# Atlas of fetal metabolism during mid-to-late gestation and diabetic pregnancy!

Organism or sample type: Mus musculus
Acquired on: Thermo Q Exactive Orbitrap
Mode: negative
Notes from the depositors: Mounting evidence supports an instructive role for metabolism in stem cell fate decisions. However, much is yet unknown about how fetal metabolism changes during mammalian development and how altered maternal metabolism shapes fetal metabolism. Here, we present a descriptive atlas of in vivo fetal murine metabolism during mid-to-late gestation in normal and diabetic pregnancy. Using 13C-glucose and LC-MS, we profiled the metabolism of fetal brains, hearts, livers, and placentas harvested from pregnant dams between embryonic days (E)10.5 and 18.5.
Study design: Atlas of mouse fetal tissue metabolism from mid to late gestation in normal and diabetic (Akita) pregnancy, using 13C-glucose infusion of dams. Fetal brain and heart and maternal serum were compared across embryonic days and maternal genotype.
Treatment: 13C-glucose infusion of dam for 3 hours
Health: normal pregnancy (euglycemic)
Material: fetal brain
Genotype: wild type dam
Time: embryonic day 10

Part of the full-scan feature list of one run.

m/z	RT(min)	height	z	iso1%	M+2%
125.8988	6.54	1.5e4	-	-	-
182.9358	6.60	9.1e4	-	-	-
303.0575	6.60	8.8e4	-	-	-
334.9906	6.60	8.0e4	-	-	-
182.9878	6.60	7.7e4	-	-	-
140.9179	6.60	7.6e4	-	-	-
142.9158	6.60	7.3e4	-	-	-
205.0367	6.65	1.1e5	-	-	-
260.9796	6.65	1.1e5	-	-	-
196.0734	6.65	1.1e5	-	-	-
258.9817	6.65	1.1e5	-	-	-
332.8584	6.65	7.4e4	-	-	-
330.8605	6.65	6.7e4	-	-	-
135.0438	6.65	5.2e4	-	-	-
303.0011	6.65	4.5e4	-	-	-
198.0705	6.65	3.4e4	-	-	-
260.9973	6.71	2.3e5	-	-	-
189.0029	6.71	2.2e5	-	-	-
262.9953	6.71	2.1e5	-	-	-
201.0758	6.71	1.9e5	-	-	-
96.9931	6.71	1.8e5	-	-	-
127.0247	6.71	1.5e5	-	-	-
132.9529	6.71	1.3e5	-	-	-
411.0816	6.71	1.2e5	-	-	-
378.0967	6.71	8.8e4	-	-	-
135.0704	6.71	7.7e4	-	-	-
135.0110	6.71	7.1e4	-	-	-
98.9537	6.71	6.1e4	-	-	-
137.0327	6.71	5.1e4	-	-	-
290.0063	6.71	4.6e4	-	-	-
268.9009	6.71	3.7e4	-	-	-
320.0765	6.71	2.5e4	-	-	-
136.8761	6.76	2.6e5	-	-	-
181.0706	6.76	2.2e5	1	15	-
239.0028	6.76	2.2e5	-	-	-
96.9576	6.76	2.1e5	-	-	-
232.9238	6.76	2.0e5	-	-	-
225.0646	6.76	1.6e5	-	-	-
287.9111	6.76	1.3e5	-	-	-
220.0574	6.76	1.2e5	-	-	-
212.9273	6.76	1.1e5	-	-	-
96.9642	6.76	1.1e5	-	-	-
406.9013	6.76	1.1e5	-	-	-
140.8711	6.76	8.8e4	-	-	-
284.0483	6.76	8.3e4	-	-	-
364.8881	6.76	8.2e4	-	-	-
282.1187	6.76	7.9e4	-	-	-
291.0651	6.76	7.0e4	-	-	-
269.0143	6.76	6.6e4	-	-	-
316.9800	6.76	6.4e4	-	-	-
348.0863	6.76	6.1e4	-	-	-
363.0219	6.76	4.8e4	-	-	-
289.9080	6.76	4.4e4	-	-	-
292.0040	6.76	4.3e4	-	-	-
178.0708	6.76	4.3e4	-	-	-
238.0064	6.76	4.2e4	-	-	-
187.0907	6.76	4.1e4	-	-	-
259.0584	6.76	3.2e4	-	-	-
406.1277	6.76	3.1e4	-	-	-
421.9290	6.76	3.1e4	-	-	-
110.9246	6.76	3.0e4	-	-	-
96.9784	6.81	2.6e5	-	-	-
181.0277	6.81	2.5e5	-	-	-
311.9113	6.81	2.2e5	-	-	-
304.0152	6.81	2.2e5	-	-	-
150.8852	6.81	1.5e5	-	-	-
390.8850	6.81	1.1e5	-	-	-
361.9737	6.81	6.5e4	-	-	-
222.0644	6.81	6.4e4	-	-	-
434.8914	6.81	6.3e4	-	-	-
440.8709	6.81	5.8e4	-	-	-
268.8004	6.81	4.6e4	-	-	-
334.9117	6.81	4.1e4	-	-	-
308.0090	6.81	3.5e4	-	-	-
365.9672	6.81	3.4e4	-	-	-
212.8383	6.81	3.2e4	-	-	-
144.8683	6.86	2.6e5	-	-	-
96.9585	6.86	2.5e5	-	-	-
146.8653	6.86	2.4e5	-	-	-
218.9398	6.86	2.0e5	-	-	-
196.0637	6.86	1.9e5	-	-	-
258.9204	6.86	1.8e5	-	-	-
96.9208	6.86	1.8e5	-	-	-
152.8823	6.86	1.6e5	-	-	-
276.9310	6.86	1.5e5	-	-	-
306.0122	6.86	1.5e5	-	-	-
346.8902	6.86	1.4e5	-	-	-
205.0742	6.86	1.4e5	-	-	-
336.8977	6.86	1.3e5	1	29	-
132.0652	6.86	1.3e5	-	-	-
98.9913	6.86	1.1e5	-	-	-
253.1027	6.86	1.0e5	-	-	-
108.9005	6.86	9.8e4	-	-	-
98.9551	6.86	9.2e4	-	-	-
110.8974	6.86	8.4e4	-	-	-
140.9744	6.86	8.2e4	-	-	-
148.8624	6.86	7.9e4	-	-	-
197.9568	6.86	7.7e4	-	-	-
348.8873	6.86	6.5e4	-	-	-
200.8051	6.86	5.5e4	-	-	-
210.8412	6.86	5.2e4	-	-	-
137.9392	6.86	4.0e4	-	-	-
208.8443	6.86	3.9e4	-	-	-
259.9201	6.86	3.8e4	-	-	-
74.0233	6.91	2.5e5	-	-	-
72.0077	6.91	2.4e5	-	-	-
254.9380	6.91	2.3e5	-	-	-
139.9832	6.91	2.1e5	-	-	-
286.1233	6.91	2.0e5	-	-	-
132.9449	6.91	2.0e5	-	-	-
176.0552	6.91	2.0e5	-	-	-
250.0926	6.91	1.8e5	-	-	-
70.9447	6.91	1.8e5	-	-	-
229.0821	6.91	1.8e5	-	-	-
211.9726	6.91	1.7e5	-	-	-
189.0869	6.91	1.6e5	-	-	-
234.9302	6.91	1.5e5	-	-	-
418.1112	6.91	1.5e5	-	-	-
114.0295	6.91	1.5e5	-	-	-
220.9369	6.91	1.4e5	-	-	-
213.9699	6.91	1.4e5	-	-	-
256.1128	6.91	1.3e5	-	-	-
251.9445	6.91	1.3e5	-	-	-
98.9395	6.91	1.2e5	-	-	-
321.0484	6.91	1.2e5	-	-	-
174.9458	6.91	1.2e5	-	-	-
164.8384	6.91	1.1e5	-	-	-
290.0879	6.91	1.1e5	-	-	-
165.8361	6.91	1.1e5	-	-	-
162.8412	6.91	1.1e5	-	-	-
163.8390	6.91	1.1e5	-	-	-
358.1247	6.91	9.1e4	-	-	-
119.0466	6.91	9.0e4	-	-	-
281.1067	6.91	9.0e4	-	-	-
253.9410	6.91	8.9e4	-	-	-
247.0495	6.91	8.7e4	-	-	-
74.9387	6.91	8.6e4	-	-	-
286.0695	6.91	8.6e4	-	-	-
363.9707	6.91	7.8e4	-	-	-
134.9420	6.91	7.7e4	-	-	-
100.9696	6.91	7.7e4	-	-	-
251.0959	6.91	7.7e4	-	-	-
318.0117	6.91	7.5e4	-	-	-
282.1099	6.91	7.4e4	-	-	-
328.0611	6.91	7.0e4	-	-	-
315.9040	6.91	6.8e4	-	-	-
252.0992	6.91	6.1e4	-	-	-
292.0890	6.91	6.1e4	-	-	-
236.9273	6.91	6.1e4	-	-	-
174.9631	6.91	5.7e4	-	-	-
250.0496	6.91	5.5e4	-	-	-
257.9239	6.91	5.5e4	-	-	-
220.0680	6.91	5.5e4	-	-	-
346.0710	6.91	4.3e4	-	-	-
287.0726	6.91	4.3e4	-	-	-
392.8817	6.91	3.7e4	-	-	-
238.9867	6.91	3.4e4	-	-	-
126.9021	6.91	3.0e4	-	-	-
200.0553	6.91	3.0e4	-	-	-
118.0451	6.96	2.5e5	-	-	-
96.9792	6.96	2.4e5	-	-	-
244.0223	6.96	2.4e5	-	-	-
229.0475	6.96	2.1e5	-	-	-
326.0641	6.96	2.0e5	-	-	-
131.0448	6.96	2.0e5	-	-	-
211.9302	6.96	1.8e5	-	-	-
273.1007	6.96	1.7e5	-	-	-
195.0391	6.96	1.4e5	-	-	-
344.0744	6.96	1.4e5	-	-	-
247.0398	6.96	1.2e5	-	-	-
311.1081	6.96	1.2e5	-	-	-
246.0460	6.96	1.1e5	-	-	-
178.0055	6.96	1.1e5	-	-	-
188.0917	6.96	1.1e5	-	-	-
214.0478	6.96	1.1e5	-	-	-
118.0323	6.96	9.8e4	-	-	-
236.9622	6.96	9.6e4	-	-	-
146.0445	6.96	8.5e4	-	-	-
256.0490	6.96	8.3e4	-	-	-
300.0012	6.96	8.1e4	-	-	-
238.9600	6.96	8.0e4	-	-	-
407.9884	6.96	7.4e4	-	-	-
343.0500	6.96	6.9e4	-	-	-
182.8990	6.96	6.3e4	-	-	-
275.0974	6.96	6.1e4	-	-	-
171.0762	6.96	5.7e4	-	-	-
88.0026	6.96	5.6e4	-	-	-
242.1027	6.96	5.2e4	-	-	-
96.9608	6.96	5.1e4	-	-	-
250.0595	6.96	4.6e4	-	-	-
187.0964	6.96	4.5e4	-	-	-
211.0825	6.96	4.4e4	-	-	-
198.8075	6.96	4.3e4	-	-	-
160.0602	6.96	3.9e4	-	-	-
174.0760	6.96	3.7e4	-	-	-
136.8616	6.96	3.1e4	-	-	-
74.9605	6.96	2.9e4	-	-	-
350.0299	7.02	2.2e5	-	-	-
220.0483	7.02	2.0e5	-	-	-
189.0758	7.02	1.6e5	-	-	-
